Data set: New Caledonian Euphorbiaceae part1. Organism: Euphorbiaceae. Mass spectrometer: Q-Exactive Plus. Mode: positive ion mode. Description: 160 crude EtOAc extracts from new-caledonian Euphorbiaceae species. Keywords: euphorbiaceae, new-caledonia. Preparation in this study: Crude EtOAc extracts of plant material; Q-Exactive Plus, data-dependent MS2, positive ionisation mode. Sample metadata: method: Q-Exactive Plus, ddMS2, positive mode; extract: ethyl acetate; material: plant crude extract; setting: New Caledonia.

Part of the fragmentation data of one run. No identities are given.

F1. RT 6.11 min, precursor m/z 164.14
mz_values = np.array([164.143, 113.964, 72.938, 131.974, 90.948, 107.086, 93.070, 100.025, 81.070, 133.953, 145.101, 135.104, 121.101, 116.972, 95.050, 95.086, 140.972, 115.943, 99.948, 71.930, 119.086, 89.940])
intensity_values = np.array([1000, 562, 151, 138, 60, 28, 19, 18, 17, 16, 16, 16, 15, 14, 13, 13, 13, 12, 12, 11, 11, 10])

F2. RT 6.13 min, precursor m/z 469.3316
mz_values = np.array([189.164, 469.331, 423.326, 95.086, 424.329, 233.153, 217.159, 175.148, 119.086, 190.167, 205.159, 187.148, 235.169, 271.206, 121.101, 405.316, 173.132, 147.117, 215.143, 135.117, 451.321, 406.320])
intensity_values = np.array([1000, 970, 939, 895, 788, 573, 505, 424, 313, 295, 289, 287, 242, 241, 235, 225, 207, 201, 190, 188, 180, 178])

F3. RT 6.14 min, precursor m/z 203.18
mz_values = np.array([147.117, 203.179, 133.101, 81.070, 95.086, 161.133, 105.070, 119.086, 109.102, 69.071, 121.101, 107.086, 160.125, 93.070, 148.120, 83.086, 84.960, 123.117, 135.117, 159.117, 91.055, 145.101])
intensity_values = np.array([1000, 971, 565, 416, 326, 314, 290, 271, 227, 172, 172, 170, 104, 92, 67, 61, 59, 53, 51, 50, 49, 48])

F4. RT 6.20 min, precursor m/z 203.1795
mz_values = np.array([203.179, 95.086, 147.117, 109.101, 107.086, 133.101, 161.132, 81.070, 119.086, 105.070, 121.101, 93.070, 175.148, 123.117, 69.071, 67.055, 135.117, 148.120, 91.055, 83.086, 96.089, 55.055])
intensity_values = np.array([1000, 527, 443, 370, 303, 209, 196, 192, 191, 185, 161, 127, 98, 70, 48, 41, 38, 38, 35, 25, 24, 21])

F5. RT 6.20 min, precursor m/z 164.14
mz_values = np.array([164.143, 113.964, 72.938, 131.974, 90.948, 107.086, 100.025, 121.102, 119.086, 93.070, 95.049, 81.070, 135.104, 95.086, 99.948, 133.953, 115.943, 147.044, 154.990, 89.940, 105.070, 114.967])
intensity_values = np.array([1000, 559, 154, 138, 59, 40, 21, 19, 17, 17, 17, 17, 16, 15, 15, 14, 13, 13, 12, 12, 11, 11])

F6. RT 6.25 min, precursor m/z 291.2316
mz_values = np.array([135.117, 93.070, 107.086, 121.101, 81.070, 149.132, 79.055, 95.086, 67.055, 63.961, 69.071, 109.101, 119.086, 133.101, 161.132, 147.117, 105.070, 83.086, 145.101, 163.148, 291.232, 55.055])
intensity_values = np.array([1000, 859, 829, 774, 540, 484, 480, 422, 359, 326, 191, 177, 168, 154, 152, 149, 143, 124, 124, 116, 113, 110])

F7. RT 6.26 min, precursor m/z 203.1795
mz_values = np.array([203.179, 147.117, 95.086, 109.101, 133.101, 107.086, 161.132, 119.085, 105.070, 81.070, 121.101, 84.960, 93.070, 175.148, 69.070, 123.117, 67.055, 91.054, 116.952, 55.055, 148.120, 135.116])
intensity_values = np.array([1000, 592, 497, 376, 311, 283, 256, 246, 227, 207, 176, 146, 141, 97, 77, 74, 45, 41, 38, 37, 37, 36])

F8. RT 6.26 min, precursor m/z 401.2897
mz_values = np.array([57.071, 71.086, 97.029, 95.086, 283.263, 85.102, 81.070, 83.086, 109.101, 67.055, 69.070, 97.102, 123.117, 127.039, 109.029, 99.044, 81.034, 233.114, 55.055, 239.237, 137.132, 93.070])
intensity_values = np.array([1000, 843, 780, 769, 647, 523, 478, 449, 404, 236, 209, 199, 195, 158, 148, 136, 132, 106, 70, 53, 49, 47])

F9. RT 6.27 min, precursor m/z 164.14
mz_values = np.array([164.143, 113.964, 72.938, 131.974, 90.948, 107.086, 121.101, 100.025, 81.070, 93.070, 99.949, 135.104, 119.086, 115.943, 140.984, 95.049, 133.954, 140.972, 114.967, 95.086, 89.940, 154.990])
intensity_values = np.array([1000, 472, 122, 118, 51, 29, 18, 16, 16, 16, 15, 15, 14, 14, 12, 11, 10, 10, 10, 9, 9, 5])

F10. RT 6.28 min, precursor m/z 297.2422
mz_values = np.array([183.138, 95.086, 81.070, 71.086, 57.071, 67.055, 109.101, 69.070, 169.158, 83.086, 121.101, 93.070, 123.117, 107.086, 97.101, 135.117, 99.080, 141.128, 184.142, 251.237, 57.034, 219.869])
intensity_values = np.array([1000, 513, 427, 327, 298, 272, 257, 233, 225, 225, 170, 146, 122, 118, 116, 104, 102, 94, 57, 56, 50, 50])

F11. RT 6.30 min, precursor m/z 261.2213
mz_values = np.array([203.179, 93.070, 133.101, 95.086, 147.117, 121.101, 107.086, 109.101, 243.210, 81.070, 135.117, 119.086, 161.132, 187.148, 159.117, 192.962, 145.101, 261.222, 105.070, 201.163, 173.133, 69.070])
intensity_values = np.array([1000, 792, 709, 599, 576, 509, 495, 483, 474, 407, 375, 335, 334, 327, 313, 313, 294, 278, 259, 240, 238, 231])

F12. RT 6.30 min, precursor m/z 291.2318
mz_values = np.array([93.070, 135.117, 107.086, 121.101, 79.055, 81.070, 149.132, 95.086, 67.055, 119.086, 133.101, 109.101, 147.117, 69.070, 83.086, 105.070, 161.132, 91.055, 55.055, 163.148, 145.101, 291.231])
intensity_values = np.array([1000, 804, 736, 710, 545, 523, 468, 426, 316, 212, 192, 187, 172, 168, 155, 146, 128, 127, 120, 116, 88, 81])

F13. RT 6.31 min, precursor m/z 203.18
mz_values = np.array([203.179, 147.117, 95.086, 133.101, 119.086, 109.101, 105.070, 81.070, 107.086, 161.132, 84.960, 121.101, 93.070, 69.070, 175.148, 123.117, 91.055, 116.952, 148.120, 145.101, 55.055, 135.117])
intensity_values = np.array([1000, 825, 525, 506, 397, 375, 372, 363, 333, 296, 188, 177, 164, 113, 95, 94, 78, 76, 66, 63, 59, 55])

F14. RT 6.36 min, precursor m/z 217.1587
mz_values = np.array([105.070, 133.065, 217.159, 91.055, 119.049, 119.086, 159.117, 133.101, 63.986, 147.080, 199.148, 161.096, 157.101, 69.070, 106.073, 147.117, 109.101, 107.086, 85.102, 121.101, 95.086, 161.133])
intensity_values = np.array([1000, 736, 601, 593, 179, 150, 136, 113, 93, 93, 92, 79, 74, 62, 61, 54, 52, 47, 42, 42, 40, 38])

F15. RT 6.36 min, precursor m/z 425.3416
mz_values = np.array([105.070, 95.086, 175.148, 189.164, 119.086, 109.101, 191.179, 81.070, 107.086, 135.117, 121.101, 149.132, 177.164, 133.101, 69.070, 123.117, 147.117, 161.132, 159.117, 163.148, 173.132, 93.070])
intensity_values = np.array([1000, 803, 691, 604, 585, 539, 529, 516, 452, 450, 427, 306, 296, 294, 277, 262, 259, 228, 197, 197, 194, 189])

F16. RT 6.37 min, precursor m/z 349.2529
mz_values = np.array([121.101, 105.034, 119.086, 145.101, 93.070, 107.086, 95.086, 133.101, 131.086, 105.070, 109.101, 81.070, 157.101, 171.117, 147.117, 159.117, 143.085, 95.049, 349.253, 67.055, 161.096, 135.117])
intensity_values = np.array([1000, 984, 942, 754, 713, 710, 677, 626, 586, 577, 558, 541, 528, 333, 325, 324, 316, 304, 295, 275, 270, 269])

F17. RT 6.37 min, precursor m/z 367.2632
mz_values = np.array([119.086, 145.101, 133.101, 131.085, 107.086, 93.070, 105.070, 95.086, 159.117, 157.101, 81.070, 121.101, 161.096, 109.101, 171.117, 143.086, 173.132, 147.117, 95.049, 67.055, 69.070, 185.132])
intensity_values = np.array([1000, 942, 846, 817, 759, 757, 738, 690, 610, 609, 579, 577, 556, 522, 449, 443, 428, 406, 373, 356, 337, 302])

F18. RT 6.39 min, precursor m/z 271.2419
mz_values = np.array([271.242, 95.086, 109.101, 149.132, 161.132, 81.070, 175.148, 107.086, 215.179, 163.148, 201.163, 147.117, 135.117, 121.101, 189.164, 123.117, 133.101, 119.086, 105.070, 93.070, 173.132, 159.116])
intensity_values = np.array([1000, 554, 419, 381, 370, 331, 329, 268, 266, 265, 263, 253, 232, 230, 222, 217, 213, 199, 178, 145, 138, 136])

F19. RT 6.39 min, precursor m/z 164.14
mz_values = np.array([164.143, 113.964, 131.974, 72.938, 90.948, 107.086, 81.070, 121.102, 93.070, 95.086, 99.948, 115.943, 95.049, 133.953, 135.104, 100.025, 154.990, 119.086, 147.044, 135.116, 71.930, 140.973])
intensity_values = np.array([1000, 557, 143, 133, 61, 51, 27, 21, 18, 18, 16, 15, 14, 14, 13, 11, 11, 11, 10, 10, 9, 9])

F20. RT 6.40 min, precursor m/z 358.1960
mz_values = np.array([343.172, 358.196, 195.084, 344.176, 179.052, 139.021, 194.076, 153.037, 315.141, 133.101, 162.104, 161.096, 57.071, 193.069, 287.109, 196.088, 87.027, 149.096])
intensity_values = np.array([1000, 711, 185, 115, 112, 97, 48, 42, 20, 20, 19, 17, 17, 15, 13, 12, 12, 12])

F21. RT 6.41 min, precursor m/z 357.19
mz_values = np.array([343.172, 195.084, 179.052, 139.021, 153.037, 194.076, 162.104, 193.068, 161.096, 315.141, 133.101, 163.111, 57.070, 149.096, 87.027, 69.034, 287.109, 64.075])
intensity_values = np.array([1000, 191, 106, 90, 56, 41, 27, 27, 25, 21, 20, 15, 14, 13, 12, 12, 12, 11])

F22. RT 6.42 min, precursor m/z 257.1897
mz_values = np.array([121.101, 257.190, 199.148, 135.080, 173.132, 157.101, 119.086, 109.101, 93.070, 213.163, 145.101, 107.086, 239.179, 215.179, 143.085, 159.117, 95.086, 105.070, 183.116, 171.117, 133.101, 197.132])
intensity_values = np.array([1000, 484, 438, 224, 179, 178, 139, 131, 131, 127, 127, 125, 120, 120, 120, 106, 102, 85, 81, 74, 74, 68])

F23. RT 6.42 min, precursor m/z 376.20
mz_values = np.array([358.196, 376.202, 359.199, 211.079, 57.070, 319.136, 343.172, 155.016, 360.195, 212.082, 344.175, 320.139, 302.133, 127.021, 58.073, 303.135, 156.018, 195.083, 65.082, 139.021, 81.070])
intensity_values = np.array([1000, 706, 552, 369, 230, 168, 166, 95, 89, 77, 70, 69, 50, 33, 21, 21, 20, 17, 14, 14, 12])

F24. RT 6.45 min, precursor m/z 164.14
mz_values = np.array([164.143, 113.964, 131.974, 72.938, 90.948, 107.086, 64.087, 81.070, 93.070, 147.044, 121.101, 135.104, 100.024, 133.953, 95.086, 115.943, 95.049, 71.930, 119.086, 99.948, 154.990, 140.972])
intensity_values = np.array([1000, 543, 143, 142, 58, 34, 24, 19, 19, 17, 17, 16, 14, 13, 13, 13, 13, 12, 11, 10, 10, 10])

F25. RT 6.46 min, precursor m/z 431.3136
mz_values = np.array([431.313, 311.294, 312.298, 63.975, 57.070, 95.086, 71.086, 109.101, 69.070, 81.070, 83.086, 107.086, 313.301, 85.101])
intensity_values = np.array([1000, 504, 175, 37, 27, 20, 17, 15, 14, 12, 11, 10, 10, 5])

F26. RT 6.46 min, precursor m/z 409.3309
mz_values = np.array([81.034, 95.086, 81.070, 109.101, 121.101, 107.086, 67.055, 93.070, 135.117, 119.086, 133.101, 69.070, 64.010, 149.132, 105.070, 79.055, 131.085, 83.086, 147.116, 161.132, 64.006, 163.148])
intensity_values = np.array([1000, 189, 174, 126, 118, 109, 102, 92, 89, 83, 79, 76, 74, 70, 67, 66, 66, 60, 58, 52, 50, 45])

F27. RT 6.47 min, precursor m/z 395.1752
mz_values = np.array([98.097, 311.117, 182.154, 312.120, 95.086, 81.070, 215.057, 395.169, 121.101, 99.100, 189.006, 119.086, 93.070, 133.102, 173.011, 107.086, 105.070, 109.102, 85.065, 294.090, 57.071, 69.070])
intensity_values = np.array([1000, 532, 170, 48, 40, 40, 39, 35, 29, 29, 29, 28, 24, 23, 23, 23, 23, 22, 22, 21, 21, 13])

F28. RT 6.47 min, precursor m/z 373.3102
mz_values = np.array([81.070, 95.086, 315.268, 67.055, 121.101, 93.070, 109.101, 107.086, 135.117, 69.070, 107.049, 133.101, 105.070, 195.084, 119.086, 79.055, 147.117, 83.086, 131.086, 297.258, 145.101, 57.071])
intensity_values = np.array([1000, 936, 818, 687, 653, 571, 542, 475, 413, 401, 400, 378, 376, 296, 296, 290, 278, 276, 259, 237, 222, 221])

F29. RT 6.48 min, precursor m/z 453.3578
mz_values = np.array([81.034, 95.086, 81.070, 67.055, 121.101, 109.101, 107.086, 93.070, 95.050, 64.032, 119.086, 135.117, 145.101, 133.101, 105.070, 69.070, 83.086, 131.086, 147.117, 435.274, 349.234, 123.117])
intensity_values = np.array([1000, 577, 460, 276, 271, 258, 236, 236, 219, 215, 198, 193, 186, 179, 144, 143, 133, 126, 124, 123, 123, 117])

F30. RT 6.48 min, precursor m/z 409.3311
mz_values = np.array([81.034, 81.070, 95.086, 93.070, 109.101, 119.086, 67.055, 121.101, 135.116, 69.070, 105.070, 107.086, 133.101, 82.037, 147.116, 145.101, 79.055, 159.117, 131.086, 83.086, 173.132, 123.117])
intensity_values = np.array([1000, 192, 171, 131, 112, 108, 107, 104, 89, 78, 77, 76, 76, 72, 66, 65, 59, 56, 52, 50, 48, 46])

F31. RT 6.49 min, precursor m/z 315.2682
mz_values = np.array([315.268, 81.070, 95.086, 107.049, 67.055, 121.101, 105.070, 107.086, 93.070, 109.101, 135.117, 119.086, 133.101, 91.055, 147.117, 159.117, 69.070, 79.055, 145.101, 83.086, 131.086, 57.071])
intensity_values = np.array([1000, 854, 832, 590, 551, 532, 513, 501, 449, 447, 380, 369, 349, 317, 301, 299, 294, 292, 271, 225, 206, 203])

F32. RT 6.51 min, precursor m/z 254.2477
mz_values = np.array([83.086, 69.070, 97.101, 57.071, 81.070, 95.086, 121.101, 135.117, 71.086, 100.076, 55.055, 114.092, 111.117, 219.210, 109.101, 149.132, 111.081, 107.086, 254.247, 97.065, 93.070, 123.117])
intensity_values = np.array([1000, 828, 754, 558, 397, 381, 350, 335, 313, 307, 290, 272, 249, 240, 232, 226, 224, 223, 208, 204, 182, 166])

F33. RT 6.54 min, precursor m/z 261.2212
mz_values = np.array([93.070, 121.101, 107.086, 81.070, 135.117, 95.086, 261.221, 149.132, 67.055, 79.055, 243.210, 163.148, 109.101, 147.117, 145.101, 133.101, 161.132, 119.086, 69.070, 105.070, 173.132, 159.117])
intensity_values = np.array([1000, 858, 794, 758, 757, 646, 638, 551, 535, 530, 495, 427, 315, 295, 290, 286, 283, 260, 246, 240, 238, 229])

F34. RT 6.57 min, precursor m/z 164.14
mz_values = np.array([164.143, 113.964, 72.938, 131.974, 90.948, 107.086, 140.984, 135.104, 115.943, 121.101, 100.025, 81.070, 93.070, 95.086, 133.953, 140.972, 95.049, 147.044, 119.086, 71.930, 82.014, 99.948])
intensity_values = np.array([1000, 504, 131, 117, 52, 28, 18, 17, 15, 14, 13, 12, 12, 11, 10, 10, 9, 9, 9, 8, 8, 8])

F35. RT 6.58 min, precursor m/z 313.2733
mz_values = np.array([57.071, 71.086, 85.102, 95.086, 57.034, 81.070, 83.086, 218.868, 109.101, 69.070, 67.055, 97.102, 55.055, 89.060, 308.900, 313.273, 123.117, 107.086, 103.076, 119.085, 121.101, 58.074])
intensity_values = np.array([1000, 804, 427, 424, 340, 296, 197, 189, 173, 164, 132, 125, 107, 82, 73, 70, 64, 60, 52, 41, 26, 24])

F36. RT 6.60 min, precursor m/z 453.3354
mz_values = np.array([453.337, 407.331, 95.086, 435.326, 217.159, 189.164, 175.148, 107.086, 149.133, 119.086, 109.101, 135.117, 121.101, 123.117, 389.320, 81.070, 191.180, 187.148, 408.335, 133.101, 201.164, 177.164])
intensity_values = np.array([1000, 433, 327, 239, 239, 237, 173, 165, 163, 131, 130, 129, 128, 120, 120, 119, 108, 104, 97, 95, 95, 94])

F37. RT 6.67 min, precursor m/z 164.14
mz_values = np.array([164.143, 113.964, 131.974, 72.938, 90.948, 107.086, 121.101, 154.990, 81.070, 133.954, 115.943, 93.070, 95.050, 99.948, 135.104, 114.966, 95.086, 71.930, 105.070, 140.984, 89.940, 119.086])
intensity_values = np.array([1000, 620, 168, 161, 64, 33, 16, 15, 14, 13, 13, 13, 12, 12, 11, 10, 10, 9, 9, 9, 9, 8])

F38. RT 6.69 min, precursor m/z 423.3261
mz_values = np.array([149.132, 189.164, 233.153, 95.086, 109.101, 119.086, 105.070, 207.174, 187.148, 121.101, 107.086, 81.070, 147.117, 133.101, 135.117, 175.148, 145.101, 163.147, 161.132, 93.070, 89.060, 173.133])
intensity_values = np.array([1000, 917, 911, 864, 832, 807, 720, 712, 684, 674, 623, 600, 546, 488, 485, 407, 383, 379, 375, 370, 366, 356])

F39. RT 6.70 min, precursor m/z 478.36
mz_values = np.array([478.358, 223.093])
intensity_values = np.array([1000, 12])

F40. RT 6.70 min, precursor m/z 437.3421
mz_values = np.array([81.034, 95.086, 81.070, 83.050, 109.102, 121.101, 135.117, 101.060, 175.148, 119.086, 201.164, 145.101, 107.086, 67.055, 69.071, 55.055, 83.086, 93.070, 189.164, 123.117, 147.117, 133.101])
intensity_values = np.array([1000, 747, 496, 474, 390, 359, 285, 229, 224, 222, 221, 219, 219, 215, 214, 212, 206, 188, 179, 171, 163, 159])

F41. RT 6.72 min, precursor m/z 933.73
mz_values = np.array([478.359, 477.355, 479.362, 480.365])
intensity_values = np.array([1000, 825, 263, 17])

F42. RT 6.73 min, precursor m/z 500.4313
mz_values = np.array([81.034, 95.086, 81.070, 83.050, 135.117, 121.101, 109.101, 95.050, 139.075, 145.101, 343.300, 133.101, 69.070, 105.070, 107.086, 55.055, 93.070, 101.060, 131.086, 82.037, 83.086, 123.116])
intensity_values = np.array([1000, 112, 95, 75, 67, 60, 58, 55, 53, 52, 50, 50, 49, 48, 32, 31, 30, 30, 28, 27, 26, 24])

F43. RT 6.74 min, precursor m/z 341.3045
mz_values = np.array([57.071, 71.086, 85.102, 95.086, 57.034, 81.070, 83.086, 109.101, 69.070, 67.055, 97.101, 55.055, 341.306, 123.117, 89.060, 298.274, 111.117, 103.076, 121.101, 60.045, 58.074, 107.086])
intensity_values = np.array([1000, 762, 451, 354, 285, 252, 194, 176, 174, 143, 124, 103, 98, 65, 64, 55, 48, 45, 31, 30, 28, 26])

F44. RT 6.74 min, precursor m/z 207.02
mz_values = np.array([115.964, 133.975, 164.083, 135.117, 192.078, 119.086, 189.164, 151.075, 116.973, 184.002, 156.990, 142.975, 107.086, 165.991, 147.117, 95.086, 133.101, 105.070, 151.112, 93.070, 177.091, 149.060])
intensity_values = np.array([1000, 232, 91, 42, 42, 34, 33, 31, 30, 30, 23, 19, 18, 17, 17, 16, 15, 15, 15, 12, 11, 11])

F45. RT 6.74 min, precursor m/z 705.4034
mz_values = np.array([705.403, 543.350, 544.353, 347.094, 185.041])
intensity_values = np.array([1000, 939, 119, 54, 10])

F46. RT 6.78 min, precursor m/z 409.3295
mz_values = np.array([81.034, 95.086, 81.070, 121.101, 109.101, 107.086, 93.070, 67.055, 135.117, 57.071, 89.060, 119.085, 69.070, 79.055, 149.132, 123.117, 133.101, 83.086, 71.086, 147.117, 145.101, 97.101])
intensity_values = np.array([1000, 298, 259, 209, 192, 180, 166, 161, 153, 141, 129, 125, 125, 120, 112, 110, 104, 98, 93, 92, 86, 85])

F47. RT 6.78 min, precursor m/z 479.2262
mz_values = np.array([105.034, 195.083, 106.037, 245.062, 139.021, 57.070, 95.049, 153.037, 301.125, 196.087, 162.104, 193.068, 63.953, 161.096, 230.039, 77.039, 133.101, 53.039])
intensity_values = np.array([1000, 213, 87, 84, 75, 37, 36, 29, 27, 16, 16, 15, 15, 14, 13, 11, 11, 11])

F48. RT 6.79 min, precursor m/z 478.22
mz_values = np.array([105.034, 195.084, 245.063, 139.021, 106.037, 95.049, 57.071, 153.037, 77.039, 301.126])
intensity_values = np.array([1000, 112, 52, 46, 36, 35, 22, 17, 15, 14])

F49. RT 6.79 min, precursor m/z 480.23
mz_values = np.array([105.034, 195.084, 106.037, 245.063, 139.021, 57.071, 153.037, 196.087, 95.050, 301.125, 246.066, 162.104, 133.101, 63.957, 161.096, 230.040, 193.068, 87.027, 69.034, 302.129, 93.070, 140.025])
intensity_values = np.array([1000, 244, 160, 115, 115, 61, 51, 49, 34, 28, 26, 23, 20, 18, 17, 17, 17, 13, 13, 13, 12, 11])

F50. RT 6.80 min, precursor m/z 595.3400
mz_values = np.array([529.283, 511.272, 531.298, 495.240, 480.217, 496.247, 530.286, 512.275, 532.301, 513.254, 494.232, 497.253, 571.329, 481.223, 572.328, 309.101, 255.053, 116.972, 465.267, 493.227, 355.120, 303.089])
intensity_values = np.array([1000, 671, 428, 326, 222, 217, 183, 130, 87, 63, 57, 45, 38, 28, 23, 22, 22, 20, 20, 19, 18, 10])

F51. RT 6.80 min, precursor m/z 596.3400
mz_values = np.array([529.283, 531.289, 511.272, 530.286, 512.275, 495.240, 496.246, 513.267, 532.302, 497.244, 480.217, 533.294, 481.220, 482.214, 498.245, 494.229, 514.257, 515.263, 309.100, 303.088, 514.294, 321.100])
intensity_values = np.array([1000, 761, 753, 629, 441, 403, 401, 399, 271, 258, 245, 180, 145, 89, 73, 61, 53, 42, 39, 36, 33, 30])

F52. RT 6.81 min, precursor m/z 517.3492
mz_values = np.array([457.329, 517.354, 223.094, 458.332, 64.087, 81.070, 224.097, 95.086, 107.086, 109.101, 147.117, 69.070])
intensity_values = np.array([1000, 347, 246, 194, 35, 23, 19, 17, 12, 11, 10, 10])

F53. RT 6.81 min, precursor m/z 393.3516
mz_values = np.array([393.351, 95.086, 269.226, 109.101, 81.070, 123.117, 137.132, 69.070, 241.195, 213.164, 199.148, 121.101, 107.086, 187.148, 173.132, 145.101, 83.086, 171.117, 255.211, 119.086, 215.179, 185.132])
intensity_values = np.array([1000, 868, 650, 641, 542, 489, 403, 382, 314, 313, 313, 275, 265, 229, 227, 221, 214, 212, 212, 205, 204, 203])

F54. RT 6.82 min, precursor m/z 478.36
mz_values = np.array([105.034, 478.358, 81.034, 195.084, 245.063, 139.021, 95.050, 57.071, 106.037, 153.037, 81.070, 419.278])
intensity_values = np.array([1000, 204, 168, 104, 49, 47, 39, 33, 32, 20, 16, 13])

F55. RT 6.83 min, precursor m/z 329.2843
mz_values = np.array([95.086, 81.070, 109.101, 121.101, 107.086, 161.132, 147.117, 119.086, 133.101, 135.117, 175.148, 159.117, 123.117, 69.070, 93.070, 189.164, 187.148, 149.132, 173.132, 163.148, 203.179, 105.070])
intensity_values = np.array([1000, 835, 832, 812, 733, 666, 583, 538, 524, 498, 447, 440, 437, 414, 413, 410, 403, 347, 346, 343, 342, 309])

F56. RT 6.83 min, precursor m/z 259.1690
mz_values = np.array([213.164, 175.112, 171.117, 157.101, 259.170, 214.167, 145.101, 143.086, 119.086, 107.086, 185.133, 133.101, 131.086, 95.086, 81.070, 231.174, 93.070, 159.117, 123.117, 105.070, 201.164, 173.132])
intensity_values = np.array([1000, 298, 187, 146, 137, 125, 122, 109, 98, 91, 85, 77, 68, 66, 64, 60, 59, 56, 49, 49, 48, 48])

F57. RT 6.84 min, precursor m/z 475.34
mz_values = np.array([223.094, 237.110, 475.340, 224.098, 95.086, 417.298, 81.070, 121.101, 107.086, 119.085, 238.113, 109.101, 123.117, 177.163])
intensity_values = np.array([1000, 343, 309, 59, 30, 30, 28, 23, 21, 21, 21, 11, 10, 10])

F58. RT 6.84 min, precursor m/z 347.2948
mz_values = np.array([95.086, 107.086, 81.070, 121.101, 109.101, 135.117, 93.070, 133.101, 149.133, 147.117, 71.050, 161.132, 119.086, 163.148, 105.070, 123.117, 69.071, 57.071, 175.148, 173.133, 159.117, 189.164])
intensity_values = np.array([1000, 797, 751, 678, 673, 589, 541, 540, 488, 486, 457, 437, 425, 393, 354, 326, 275, 244, 242, 218, 211, 202])

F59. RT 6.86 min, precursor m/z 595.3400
mz_values = np.array([529.282, 511.271, 531.298, 495.240, 496.247, 480.217, 530.285, 512.275, 494.229, 513.253, 532.299, 497.253, 449.235, 571.331, 109.101, 294.076, 481.219, 465.265, 515.263, 119.086, 309.099, 307.085])
intensity_values = np.array([1000, 616, 390, 264, 212, 209, 181, 150, 65, 61, 58, 41, 41, 38, 21, 19, 19, 18, 18, 17, 16, 16])

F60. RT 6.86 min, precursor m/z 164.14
mz_values = np.array([164.143, 113.964, 131.974, 72.938, 90.948, 107.086, 121.101, 99.948, 154.990, 81.070, 115.943, 133.953, 71.930, 93.070, 135.104, 89.940, 114.966, 140.984, 119.085, 95.049, 55.935, 108.958])
intensity_values = np.array([1000, 705, 185, 175, 75, 40, 18, 18, 17, 16, 15, 15, 14, 13, 13, 13, 12, 11, 11, 9, 9, 9])
